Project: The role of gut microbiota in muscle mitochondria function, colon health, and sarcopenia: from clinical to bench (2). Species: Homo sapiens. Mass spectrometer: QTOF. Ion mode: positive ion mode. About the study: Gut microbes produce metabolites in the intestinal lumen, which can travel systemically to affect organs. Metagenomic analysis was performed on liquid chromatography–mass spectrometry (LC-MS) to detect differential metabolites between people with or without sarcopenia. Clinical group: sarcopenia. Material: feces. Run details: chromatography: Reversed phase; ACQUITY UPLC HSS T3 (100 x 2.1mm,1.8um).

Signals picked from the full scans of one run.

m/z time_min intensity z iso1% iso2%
207.159 10.21 3.2e2 - - -
363.310 10.21 3.1e2 - - -
239.149 10.21 2.9e2 - - -
425.341 10.22 1.2e3 - - -
165.090 10.22 6.1e2 - - -
319.224 10.22 3.0e2 - - -
336.311 10.22 3.1e2 - - -
163.133 10.23 3.4e2 - - -
297.242 10.23 3.3e2 - - -
589.300 10.25 1.1e3 - - -
574.318 10.25 1.0e3 1 34 -
557.292 10.25 3.6e2 - - -
611.283 10.26 6.2e2 - - -
158.964 10.26 4.6e2 - - -
303.170 10.26 4.2e2 - - -
81.070 10.26 3.8e2 - - -
579.274 10.27 8.5e2 - - -
324.294 10.27 1.5e3 - - -
305.283 10.28 7.9e2 - - -
347.313 10.28 3.8e2 - - -
421.299 10.28 3.6e2 - - -
515.334 10.29 3.7e2 - - -
495.344 10.30 4.2e2 - - -
448.353 10.32 4.6e2 - - -
431.351 10.33 7.1e2 - - -
469.329 10.33 6.3e2 1 50 -
463.301 10.33 4.9e2 - - -
436.341 10.34 1.6e3 1 30 -
277.253 10.34 1.4e3 1 26 -
377.266 10.34 1.3e3 - - -
280.264 10.34 6.2e2 - - -
429.330 10.35 5.4e2 - - -
279.232 10.35 3.0e2 - - -
419.315 10.35 2.4e2 - - -
421.292 10.37 4.9e2 - - -
415.320 10.37 5.2e2 - - -
455.313 10.37 4.6e2 - - -
416.333 10.37 2.9e2 - - -
458.347 10.38 3.4e2 - - -
441.261 10.39 5.7e2 - - -
322.274 10.40 7.6e2 - - -
421.378 10.41 1.0e3 - - -
444.360 10.41 4.1e2 - - -
560.367 10.41 3.6e2 - - -
374.304 10.42 4.9e2 - - -
538.386 10.42 1.1e3 1 31 -
600.416 10.42 3.8e2 - - -
438.378 10.43 3.2e2 - - -
531.365 10.44 3.8e2 - - -
303.268 10.44 2.7e2 - - -
566.251 10.47 6.4e2 1 55 -
583.252 10.47 4.2e2 - - -
502.358 10.47 3.7e2 - - -
428.300 10.48 9.2e2 - - -
433.256 10.48 7.8e2 - - -
459.346 10.48 6.4e2 - - -
582.245 10.48 3.1e2 - - -
446.327 10.49 4.8e2 - - -
185.115 10.51 1.1e3 - - -
441.335 10.51 4.0e2 - - -
374.304 10.52 4.4e2 - - -
591.316 10.52 3.0e2 - - -
447.319 10.52 5.6e2 - - -
205.143 10.52 3.0e2 - - -
429.333 10.52 2.8e2 - - -
444.355 10.53 3.3e2 - - -
431.315 10.54 5.0e2 - - -
279.232 10.54 3.3e2 - - -
463.300 10.54 3.0e2 - - -
469.328 10.54 3.0e2 - - -
499.339 10.54 2.8e2 - - -
377.267 10.55 1.3e3 - - -
702.535 10.55 8.8e2 - - -
746.560 10.55 4.7e2 - - -
694.140 10.56 2.7e2 - - -
399.250 10.57 6.6e2 - - -
427.303 10.57 5.7e2 - - -
158.964 10.57 3.0e2 - - -
295.264 10.57 6.5e2 - - -
313.273 10.57 5.6e2 - - -
703.537 10.57 4.0e2 - - -
804.566 10.58 3.2e2 - - -
663.461 10.60 4.4e2 - - -
615.486 10.61 8.4e2 - - -
205.143 10.61 4.0e2 - - -
275.237 10.62 1.5e3 1 22 -
760.539 10.62 6.4e2 - - -
575.412 10.62 8.1e2 - - -
619.438 10.62 6.6e2 - - -
107.967 10.62 4.0e2 - - -
716.513 10.64 9.9e2 1 34 -
651.602 10.65 1.4e3 1 39 -
265.252 10.65 4.0e2 - - -
673.583 10.65 4.0e2 - - -
790.588 10.65 3.0e2 - - -
672.488 10.66 1.1e3 1 34 -
308.295 10.66 4.4e2 - - -
528.437 10.67 3.3e2 - - -
633.416 10.67 3.6e2 - - -
628.462 10.68 1.4e3 1 33 -
